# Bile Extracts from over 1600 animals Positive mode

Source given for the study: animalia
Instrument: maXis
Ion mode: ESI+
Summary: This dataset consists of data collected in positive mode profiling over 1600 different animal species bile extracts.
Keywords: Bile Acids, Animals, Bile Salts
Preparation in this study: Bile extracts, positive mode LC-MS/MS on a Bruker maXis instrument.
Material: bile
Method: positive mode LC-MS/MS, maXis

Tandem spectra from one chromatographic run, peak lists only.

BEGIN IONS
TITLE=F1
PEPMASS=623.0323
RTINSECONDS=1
540.006 100
623.032 96
477.988 41
558.018 36
475.993 28
393.969 25
455.988 22
541.006 16
413.977 15
415.972 15
END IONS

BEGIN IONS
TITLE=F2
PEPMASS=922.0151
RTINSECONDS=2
922.017 100
301.138 9
339.946 5
790.004 4
301.115 4
622.028 4
677.996 3
273.076 3
END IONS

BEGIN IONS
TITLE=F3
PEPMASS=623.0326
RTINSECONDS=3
540.005 100
623.032 94
477.991 38
558.019 34
475.994 20
455.987 19
393.970 17
413.977 15
331.952 14
415.971 13
END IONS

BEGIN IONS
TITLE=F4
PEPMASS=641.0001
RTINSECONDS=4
602.020 100
540.005 16
637.984 11
518.007 10
581.992 9
429.961 9
END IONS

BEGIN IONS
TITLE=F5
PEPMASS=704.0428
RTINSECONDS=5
644.006 100
644.988 20
643.928 15
602.012 12
538.008 6
601.963 6
231.910 6
341.022 6
END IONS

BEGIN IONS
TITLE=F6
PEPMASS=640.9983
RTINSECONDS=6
602.014 100
602.983 11
123.120 11
488.829 11
417.978 11
169.946 10
637.963 10
641.005 10
393.957 10
430.897 10
END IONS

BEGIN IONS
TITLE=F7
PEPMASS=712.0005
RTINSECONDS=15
365.104 100
216.922 64
206.894 24
218.919 22
205.067 19
226.949 18
232.895 16
208.889 15
158.961 13
272.947 13
END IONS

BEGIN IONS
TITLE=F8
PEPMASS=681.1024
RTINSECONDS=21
622.030 100
365.105 19
540.007 15
623.032 12
621.882 7
205.063 6
432.051 6
441.082 4
622.946 4
318.116 4
END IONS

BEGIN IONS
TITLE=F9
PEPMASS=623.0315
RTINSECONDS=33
540.006 100
623.032 88
477.990 39
558.019 32
475.991 26
393.968 25
455.986 18
413.976 18
331.953 15
415.972 14
END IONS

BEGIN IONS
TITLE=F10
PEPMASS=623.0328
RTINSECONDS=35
540.006 100
623.033 86
477.988 37
558.016 31
475.994 26
455.987 22
393.971 21
413.974 16
415.969 15
541.009 12
END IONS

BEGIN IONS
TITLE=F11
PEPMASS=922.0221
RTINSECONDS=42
922.025 100
365.116 8
298.090 6
159.030 6
410.059 5
301.145 5
495.544 5
789.998 5
335.116 5
218.113 5
END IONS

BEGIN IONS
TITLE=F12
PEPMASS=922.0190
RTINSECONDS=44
922.006 100
365.101 5
355.007 4
275.066 4
677.976 4
467.174 4
790.016 4
655.265 4
174.032 4
292.102 4
END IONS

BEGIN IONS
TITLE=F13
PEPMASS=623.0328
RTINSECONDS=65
540.005 100
623.031 94
477.989 42
558.018 34
393.971 27
475.994 26
455.986 21
415.973 18
413.976 16
331.953 13
END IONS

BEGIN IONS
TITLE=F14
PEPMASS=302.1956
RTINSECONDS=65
102.093 100
123.118 36
245.125 27
217.134 19
128.105 14
175.081 11
103.100 9
102.125 8
184.170 8
107.089 8
END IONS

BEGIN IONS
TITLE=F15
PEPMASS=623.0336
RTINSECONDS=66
540.005 100
623.032 92
477.989 36
558.020 35
475.994 24
455.987 22
393.970 20
413.976 15
415.972 14
331.954 13
END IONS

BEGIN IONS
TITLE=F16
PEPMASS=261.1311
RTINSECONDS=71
261.129 100
182.078 14
140.078 14
137.064 11
112.081 8
154.084 8
164.082 8
203.093 7
173.043 7
230.173 6
END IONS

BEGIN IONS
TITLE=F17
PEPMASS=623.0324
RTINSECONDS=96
540.007 100
623.032 93
477.991 39
558.019 35
475.993 25
393.971 23
455.985 19
415.973 17
331.952 13
413.975 13
END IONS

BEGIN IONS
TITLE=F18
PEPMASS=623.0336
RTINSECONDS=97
623.031 100
540.006 99
477.989 43
558.015 32
475.995 25
393.970 24
455.986 21
413.978 17
415.973 16
541.009 14
END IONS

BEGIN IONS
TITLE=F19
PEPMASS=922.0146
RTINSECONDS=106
922.018 100
299.111 6
789.984 5
676.115 5
791.012 4
406.995 4
624.176 4
267.031 3
503.161 3
END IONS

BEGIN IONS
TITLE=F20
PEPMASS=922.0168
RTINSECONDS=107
922.015 100
454.958 5
298.172 5
720.084 4
319.093 4
251.125 4
END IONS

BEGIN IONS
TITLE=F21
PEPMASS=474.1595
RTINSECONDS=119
138.055 100
144.067 28
126.054 23
168.066 11
139.060 11
186.082 9
204.090 9
150.054 7
109.029 6
116.071 5
END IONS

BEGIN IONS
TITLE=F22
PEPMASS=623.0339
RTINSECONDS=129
623.033 100
540.005 100
477.990 49
558.017 39
475.994 27
393.968 25
455.985 25
415.973 16
413.979 16
331.953 14
END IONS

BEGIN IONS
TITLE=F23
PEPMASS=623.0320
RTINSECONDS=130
540.006 100
623.031 88
477.989 40
558.017 32
393.968 23
475.994 21
455.987 20
413.977 14
331.951 14
415.971 14
END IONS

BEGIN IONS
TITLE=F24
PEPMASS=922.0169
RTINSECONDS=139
922.020 100
789.997 10
400.117 6
465.197 6
366.125 6
211.040 5
438.951 5
END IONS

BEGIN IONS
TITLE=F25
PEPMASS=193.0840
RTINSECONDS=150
135.047 100
150.094 90
134.059 56
122.052 44
174.089 43
181.074 37
105.037 34
164.070 34
150.064 33
140.046 30
END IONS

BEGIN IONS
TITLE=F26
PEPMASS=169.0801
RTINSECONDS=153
169.077 100
115.054 19
142.064 7
123.085 4
139.058 3
109.070 3
110.073 2
141.057 2
115.029 2
140.050 2
END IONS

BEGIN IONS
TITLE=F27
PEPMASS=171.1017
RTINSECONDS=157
169.075 100
115.057 13
96.039 5
142.072 5
107.089 5
134.063 4
145.023 4
END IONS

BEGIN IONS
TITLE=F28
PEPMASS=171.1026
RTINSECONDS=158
169.077 100
115.056 22
111.083 11
169.034 11
168.068 9
105.065 7
142.067 6
125.083 6
111.068 6
95.088 5
END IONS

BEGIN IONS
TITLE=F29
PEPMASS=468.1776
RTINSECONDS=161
436.147 100
299.102 54
437.151 42
468.178 21
450.166 14
300.108 13
437.107 12
296.117 8
408.153 8
213.123 8
END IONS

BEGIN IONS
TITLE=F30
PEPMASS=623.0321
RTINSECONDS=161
540.007 100
623.033 92
477.989 39
558.016 37
475.993 24
393.970 21
455.986 17
415.975 15
413.976 15
331.955 10
END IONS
